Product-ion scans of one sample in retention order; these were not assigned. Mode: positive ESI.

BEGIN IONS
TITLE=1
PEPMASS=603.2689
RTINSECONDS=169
227.060 7
245.070 8
247.085 4
263.079 10
268.080 4
291.121 9
293.130 5
337.103 6
365.135 5
413.168 3
415.165 100
416.169 23
417.173 4
433.176 9
END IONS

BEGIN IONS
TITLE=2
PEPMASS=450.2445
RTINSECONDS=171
89.057 6
124.081 3
133.080 4
177.116 5
210.119 3
227.102 3
245.077 4
261.137 3
265.138 3
267.090 4
323.118 4
329.092 3
405.142 2
447.240 5
447.741 9
448.202 3
448.234 4
450.244 100
END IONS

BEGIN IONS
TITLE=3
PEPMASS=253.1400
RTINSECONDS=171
105.014 3
111.078 5
113.959 5
131.085 3
137.093 5
147.111 4
149.035 4
149.054 5
182.830 4
193.046 3
207.139 4
211.087 4
211.115 6
217.123 5
235.128 5
248.725 6
253.142 100
END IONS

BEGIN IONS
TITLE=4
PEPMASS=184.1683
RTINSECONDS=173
90.940 4
101.057 3
106.941 3
123.041 5
124.061 3
125.103 3
127.109 8
131.969 3
142.069 3
143.116 4
151.072 4
155.969 3
159.970 9
165.088 7
172.105 3
173.068 4
181.100 3
184.169 100
END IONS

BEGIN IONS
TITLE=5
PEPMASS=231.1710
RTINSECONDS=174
85.034 17
111.079 12
124.109 8
131.069 6
142.118 18
143.083 9
146.021 13
149.092 13
149.131 8
150.055 11
165.066 11
168.115 12
169.089 10
175.057 7
185.131 13
203.102 11
231.169 100
END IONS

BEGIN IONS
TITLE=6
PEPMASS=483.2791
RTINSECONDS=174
87.041 10
89.056 83
133.083 100
144.076 74
155.098 8
166.088 95
175.095 9
177.110 58
188.101 80
199.122 19
210.116 37
221.137 25
232.127 19
254.150 13
464.904 7
480.232 10
480.262 14
481.246 68
END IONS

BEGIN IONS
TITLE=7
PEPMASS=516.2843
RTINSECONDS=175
89.057 4
133.084 4
144.072 3
177.119 3
206.098 3
211.169 7
212.171 3
232.124 3
276.159 3
356.105 3
358.163 3
505.295 4
505.795 4
513.272 9
513.769 5
514.272 4
514.338 4
516.284 100
END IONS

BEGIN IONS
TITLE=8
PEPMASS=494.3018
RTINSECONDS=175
89.055 100
102.064 26
133.083 81
151.037 45
155.100 41
167.070 19
169.048 19
177.112 99
190.121 20
199.126 23
221.132 17
253.153 18
283.146 30
295.091 20
327.105 16
474.219 16
491.186 22
491.259 32
END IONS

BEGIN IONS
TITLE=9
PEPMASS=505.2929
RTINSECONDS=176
89.056 15
133.085 21
160.997 9
177.111 16
215.021 14
232.126 10
233.080 19
249.043 9
267.049 19
285.064 26
293.138 14
295.050 100
295.151 10
296.053 12
313.059 48
314.070 9
315.059 12
503.263 12
END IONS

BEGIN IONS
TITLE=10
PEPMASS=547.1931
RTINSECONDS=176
233.077 12
337.104 100
338.109 23
339.081 3
END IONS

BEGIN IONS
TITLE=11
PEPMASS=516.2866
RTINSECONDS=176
89.057 25
102.064 9
124.079 21
133.083 30
155.097 19
177.109 34
178.110 11
191.144 7
199.124 9
211.166 18
221.136 9
233.075 9
302.988 16
305.121 8
307.154 30
309.165 18
330.049 9
516.284 100
END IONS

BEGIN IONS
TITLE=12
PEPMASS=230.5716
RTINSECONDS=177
100.987 6
105.030 100
106.034 13
149.057 33
150.061 6
160.990 21
163.027 13
165.995 8
179.000 30
181.036 16
197.012 24
198.007 4
207.058 7
208.052 4
212.090 4
215.023 19
220.079 4
225.061 7
END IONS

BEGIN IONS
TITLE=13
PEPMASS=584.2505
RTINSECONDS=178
107.047 11
124.036 20
183.061 10
184.073 42
250.071 15
268.050 11
268.084 100
269.085 9
286.088 29
377.156 10
379.244 9
431.129 14
472.184 10
481.248 16
581.313 33
581.361 21
582.323 31
584.250 49
END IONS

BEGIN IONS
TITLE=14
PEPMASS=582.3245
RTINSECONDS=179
124.044 3
181.052 3
188.103 4
225.074 3
267.158 6
268.080 8
335.175 4
365.128 4
367.167 3
478.199 4
483.263 3
571.832 5
579.306 6
579.347 5
579.837 6
580.339 6
580.377 5
582.324 100
END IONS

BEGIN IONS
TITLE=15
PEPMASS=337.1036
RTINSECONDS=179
95.082 1
169.059 1
178.068 1
179.068 1
196.071 1
211.092 1
221.077 1
230.071 1
249.119 1
252.117 1
257.084 1
285.060 1
319.152 1
335.115 1
335.182 18
337.106 100
END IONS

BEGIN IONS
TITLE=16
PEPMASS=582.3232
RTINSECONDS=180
80.050 12
89.055 29
133.084 46
177.111 17
199.125 13
221.139 10
265.158 9
267.157 16
268.080 31
323.145 11
337.105 39
338.103 9
375.175 9
494.172 10
579.311 27
579.824 13
580.351 17
582.322 100
END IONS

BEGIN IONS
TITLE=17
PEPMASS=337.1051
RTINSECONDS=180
151.071 1
151.109 1
154.083 1
154.098 1
178.065 2
181.050 1
221.113 1
225.043 1
241.143 1
270.120 1
335.183 23
337.105 100
END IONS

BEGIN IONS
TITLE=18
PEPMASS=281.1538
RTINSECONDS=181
107.047 100
121.061 25
129.101 11
133.063 69
133.105 11
136.025 14
147.075 40
161.091 15
181.048 10
187.109 85
199.074 16
207.098 17
223.128 12
227.127 23
227.169 14
264.130 11
264.153 11
281.156 93
END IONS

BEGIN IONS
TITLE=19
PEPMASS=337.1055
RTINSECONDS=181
89.054 1
149.082 1
209.142 1
220.076 1
221.075 1
228.083 1
241.128 1
250.045 1
251.035 1
256.062 1
271.090 1
283.131 1
295.047 1
301.174 1
302.111 1
335.039 1
335.182 16
337.106 100
END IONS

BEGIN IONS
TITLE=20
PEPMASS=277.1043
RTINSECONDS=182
105.027 2
135.040 2
156.028 4
163.113 3
167.036 2
171.076 2
181.120 5
196.068 2
205.157 2
217.063 4
231.059 3
234.096 6
235.126 3
241.141 3
246.101 4
250.144 3
265.086 4
277.105 100
END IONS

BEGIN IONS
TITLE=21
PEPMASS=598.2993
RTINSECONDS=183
121.028 6
165.085 5
173.059 6
184.073 72
185.074 11
193.090 7
295.105 6
307.167 46
308.177 11
337.106 13
349.182 7
365.139 6
387.172 6
391.190 6
595.282 7
595.339 22
596.344 8
598.298 100
END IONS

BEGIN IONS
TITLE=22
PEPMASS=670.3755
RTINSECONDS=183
89.055 16
133.081 24
232.124 7
264.107 7
337.098 9
341.182 8
347.957 10
365.189 7
375.139 7
407.196 7
444.256 9
659.378 14
667.207 8
667.353 23
667.895 16
668.329 18
668.394 22
670.371 100
END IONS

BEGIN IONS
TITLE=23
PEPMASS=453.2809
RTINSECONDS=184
89.055 6
102.066 4
124.081 4
127.072 9
133.084 8
144.076 5
155.096 8
168.102 4
177.110 4
188.105 5
221.153 5
289.239 4
337.098 5
450.246 5
451.148 5
451.192 4
451.266 57
453.281 100
END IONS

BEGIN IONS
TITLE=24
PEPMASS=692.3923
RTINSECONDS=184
133.081 16
287.176 9
326.091 9
337.110 12
349.160 13
349.198 8
351.172 9
351.219 8
365.135 12
375.186 8
377.153 8
381.206 7
391.214 14
681.392 11
689.855 7
689.903 9
690.407 9
692.390 100
END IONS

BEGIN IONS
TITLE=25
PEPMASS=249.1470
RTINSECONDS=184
115.036 3
148.062 4
154.981 3
159.080 5
168.110 3
195.030 3
207.062 3
212.093 4
227.112 4
231.136 6
233.145 3
236.087 4
237.088 5
237.115 6
243.097 3
244.113 4
246.111 5
249.144 100
END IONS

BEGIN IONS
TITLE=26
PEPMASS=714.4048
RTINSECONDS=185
109.058 9
124.081 9
177.110 17
188.108 9
193.124 14
199.124 11
324.108 9
338.092 11
342.205 12
403.128 10
403.682 9
465.059 9
646.725 11
668.762 9
711.399 12
711.919 17
712.433 11
714.400 100
END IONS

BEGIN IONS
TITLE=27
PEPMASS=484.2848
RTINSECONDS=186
124.077 21
133.087 23
146.092 39
166.090 34
177.112 58
188.103 26
210.116 39
215.019 27
265.171 23
267.114 26
283.117 32
357.112 20
392.156 19
426.213 22
441.145 29
481.273 100
481.916 24
482.268 35
END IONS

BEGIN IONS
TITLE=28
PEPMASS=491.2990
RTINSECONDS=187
80.050 12
87.039 17
89.055 37
102.062 16
111.069 12
124.078 20
133.083 100
137.060 14
146.091 28
155.099 16
177.112 53
199.120 18
210.116 15
267.157 12
277.164 11
325.140 13
433.231 11
489.255 25
END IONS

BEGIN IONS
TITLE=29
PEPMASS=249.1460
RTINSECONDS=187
83.081 5
123.003 3
123.110 5
125.095 6
129.050 6
145.014 6
166.055 5
180.099 6
193.050 5
195.089 6
214.110 6
215.018 5
230.099 6
233.077 10
238.064 7
240.027 5
241.070 6
249.145 100
END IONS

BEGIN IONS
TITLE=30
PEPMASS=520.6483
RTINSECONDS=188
80.051 12
87.040 12
89.057 44
102.064 30
124.078 44
133.084 99
144.075 24
155.098 52
166.086 14
175.097 13
177.111 100
188.101 12
199.124 20
221.139 14
261.146 13
309.190 17
337.099 15
518.283 16
END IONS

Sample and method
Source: Homo sapiens
Acquired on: maXis
Material: skin
Clinical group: healthy
Title: DrugMetabolism
